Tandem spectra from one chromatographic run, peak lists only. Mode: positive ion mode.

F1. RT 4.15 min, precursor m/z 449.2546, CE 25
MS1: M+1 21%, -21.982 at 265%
449.254 999
381.268 37
90.977 26
124.952 21
80.948 11
431.388 10
325.241 9
411.250 8
336.802 7
164.920 7
165.090 6
142.963 6
180.978 6
421.262 6
218.046 5

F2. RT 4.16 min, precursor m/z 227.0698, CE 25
90.977 999
84.960 194
158.964 179
143.997 152
125.986 105
163.027 46
125.096 31
102.971 30
167.013 29
184.099 27
191.106 25
186.043 22
189.112 21

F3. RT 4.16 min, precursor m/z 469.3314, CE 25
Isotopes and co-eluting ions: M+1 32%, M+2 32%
368.247 999
423.239 285
90.977 144
409.272 112
340.251 94
262.922 84
386.257 83
80.948 79
214.194 79
306.276 73
382.271 64
175.096 61
282.905 61
83.086 56
135.002 49
194.935 48
111.081 44
85.101 40
95.086 40
332.950 36
97.101 35
163.142 34

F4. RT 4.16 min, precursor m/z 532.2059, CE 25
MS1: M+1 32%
459.177 999
90.977 883
221.919 553
532.205 105
489.293 105
80.948 65
350.893 64
391.190 59
459.252 53
191.909 44
282.905 42
220.934 39
214.967 36
324.898 33
208.912 33
288.922 30
214.986 29
280.305 27
378.839 24

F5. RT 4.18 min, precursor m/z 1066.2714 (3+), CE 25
586.308 999
159.091 316
699.391 261
587.312 249
213.966 192
770.425 160
958.506 141
86.097 133
90.977 112
1057.572 109
226.951 103
700.394 98
781.449 84
764.419 81
871.475 81
242.149 78
1014.599 77
2385.384 68
2920.234 67
651.354 63
959.514 62
557.950 59
314.146 59
509.925 59
317.635 56
460.505 54
346.443 51
77.113 43

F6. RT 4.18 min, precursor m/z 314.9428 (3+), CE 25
268.911 999
203.127 888
250.900 727
259.190 437
90.977 186
280.235 184
246.944 154
298.244 152
139.111 143
232.891 136
273.917 127
121.101 113
291.927 110
185.117 109
224.922 94
164.920 85
80.948 73
286.923 72
246.859 69
268.878 68
206.911 66
157.122 63
188.900 61
310.957 60
264.870 58
167.107 51
96.922 49
98.919 47

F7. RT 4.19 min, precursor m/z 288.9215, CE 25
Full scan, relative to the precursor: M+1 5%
90.977 999
220.934 595

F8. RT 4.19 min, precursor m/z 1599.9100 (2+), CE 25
586.305 999
587.310 488
175.120 211
651.339 162
551.171 155
216.514 146
2252.383 143
731.799 141
1145.731 130
819.726 127
365.782 124
492.507 123

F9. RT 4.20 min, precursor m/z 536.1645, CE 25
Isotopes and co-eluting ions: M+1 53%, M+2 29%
299.061 999
415.036 242
167.055 210
330.844 199
90.977 170
281.050 105
503.107 104
359.028 96
395.350 96
344.976 96
149.045 87
214.799 74
262.922 68
467.820 57
239.094 57
80.948 56
399.832 55
417.844 44
495.247 43
223.063 38
127.889 32
194.934 28
91.058 27

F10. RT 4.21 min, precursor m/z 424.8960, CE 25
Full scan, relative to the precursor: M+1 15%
220.934 999
288.921 672
90.977 535
384.219 176
356.224 81
95.085 55
96.922 38
356.845 38
113.059 33
261.960 31
80.948 29
328.864 29
158.963 28
379.252 26
239.149 26
85.101 25
109.101 25
81.070 24
123.116 24
378.842 24
226.951 24
97.101 21

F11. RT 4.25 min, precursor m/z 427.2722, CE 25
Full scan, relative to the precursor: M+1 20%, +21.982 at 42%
381.267 999
427.275 241
325.241 102
161.029 88
90.977 80
220.934 72
422.292 34
307.231 28
288.921 27
80.948 25
363.256 25

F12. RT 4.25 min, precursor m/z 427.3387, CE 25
427.338 999
381.267 405
161.029 43
325.241 39
90.977 34
220.934 17
307.230 10
422.292 9
80.948 9

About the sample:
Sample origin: Homo sapiens
Mass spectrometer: ABI Sciex 6600 TripleTOF
Sample: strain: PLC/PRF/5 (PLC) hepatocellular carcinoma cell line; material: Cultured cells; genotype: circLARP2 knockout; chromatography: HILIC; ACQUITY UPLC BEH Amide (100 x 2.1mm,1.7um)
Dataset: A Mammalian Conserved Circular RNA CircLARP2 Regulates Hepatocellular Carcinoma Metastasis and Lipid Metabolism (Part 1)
